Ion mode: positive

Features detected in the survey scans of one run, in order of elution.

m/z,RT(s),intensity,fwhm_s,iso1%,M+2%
140.955,1073,4.7e1,3,-,-
152.957,1073,4.7e1,9,-,-
312.882,1073,4.6e1,3,-,-
332.873,1073,3.8e1,5,-,-
420.774,1073,3.7e1,5,-,-
277.858,1074,1.1e2,8,-,-
199.989,1074,6.6e1,3,-,-
279.863,1074,5.5e1,3,-,-
129.950,1074,3.4e1,3,-,-
453.771,1074,7.0e1,7,-,-
254.854,1074,6.7e1,4,-,-
406.775,1075,5.0e1,8,-,-
371.785,1075,4.6e1,7,-,-
512.805,1075,4.4e1,7,-,-
404.785,1075,4.2e1,6,-,-
375.781,1075,4.0e1,7,-,-
303.879,1075,1.4e2,11,-,-
297.876,1075,1.2e2,7,-,-
152.999,1075,6.4e1,8,-,-
140.962,1075,4.5e1,4,-,-
169.979,1076,1.0e2,15,-,-
156.972,1076,9.1e1,11,-,-
110.521,1076,8.9e1,13,-,-
305.884,1076,5.9e1,4,-,-
171.993,1076,9.9e1,16,-,-
138.995,1076,5.3e1,7,-,-
180.990,1076,5.0e1,12,-,-
127.966,1076,4.1e1,13,-,-
525.698,1076,3.8e1,4,-,-
109.022,1076,3.5e1,4,-,-
183.985,1077,7.2e1,5,-,-
200.994,1077,5.6e1,5,-,-
449.796,1077,3.5e1,6,-,-
147.969,1077,1.3e2,14,-,-
286.890,1077,4.2e1,4,-,-
304.885,1078,1.2e2,6,-,-
263.864,1078,5.9e1,16,-,-
361.789,1078,4.1e1,12,-,-
597.622,1078,4.1e1,3,-,-
408.777,1078,1.4e2,16,-,-
288.885,1078,7.9e1,8,-,-
263.868,1078,6.9e1,6,-,-
112.962,1078,5.6e1,12,-,-
183.988,1079,8.1e1,5,-,-
480.704,1079,7.8e1,14,-,-
509.705,1079,5.5e1,11,-,-
140.994,1079,4.8e1,8,-,-
271.889,1079,4.6e1,10,-,-
126.963,1079,4.1e1,6,-,-
259.888,1080,1.1e2,11,-,-
131.970,1080,4.3e1,13,-,-
109.020,1080,3.9e1,8,-,-
114.967,1081,1.4e2,21,-,-
304.890,1081,8.0e1,2,-,-
275.882,1081,7.6e1,7,-,-
318.789,1081,7.0e1,7,-,-
260.877,1081,4.6e1,10,-,-
112.959,1081,4.5e1,15,-,-
125.962,1081,4.3e1,4,-,-
200.995,1082,5.0e1,4,-,-
244.864,1082,5.0e1,5,-,-
276.893,1083,6.5e1,11,-,-
453.775,1086,3.4e1,4,-,-
276.888,1086,4.6e1,3,-,-
304.891,1087,4.3e1,5,-,-
156.968,1088,4.2e1,11,-,-
276.894,1090,4.1e1,4,-,-
304.885,1090,4.5e1,6,-,-
263.862,1090,3.5e1,4,-,-
159.968,1092,8.0e1,13,-,-
151.950,1092,4.2e1,11,-,-
408.784,1093,4.5e1,3,-,-
182.978,1095,1.0e2,11,-,-
114.965,1095,5.8e1,10,-,-
263.860,1095,3.8e1,12,-,-
118.945,1098,3.4e1,5,-,-
114.968,1100,4.5e1,7,-,-
246.859,1101,7.3e1,9,-,-
117.936,1101,4.2e1,15,-,-
145.931,1103,4.3e1,5,-,-
111.970,1103,3.5e1,7,-,-
158.001,1104,5.0e1,5,-,-
145.935,1107,5.7e1,5,-,-
145.929,1108,4.4e1,5,-,-
158.004,1108,4.4e1,14,-,-
258.879,1110,5.5e1,4,-,-
246.858,1112,4.7e1,9,-,-
258.882,1114,4.1e1,7,-,-
246.863,1121,3.6e1,12,-,-
142.962,1123,3.8e1,16,-,-
145.935,1124,6.0e1,5,-,-
135.944,1124,6.3e1,9,-,-
139.964,1127,3.3e1,5,-,-
135.946,1131,6.1e1,28,-,-
143.961,1131,5.0e1,8,-,-
145.930,1136,5.0e1,27,-,-
128.949,1140,4.1e1,7,-,-
107.950,1145,3.6e1,27,-,-
128.952,1146,5.0e1,14,-,-
117.937,1157,6.5e1,7,-,-
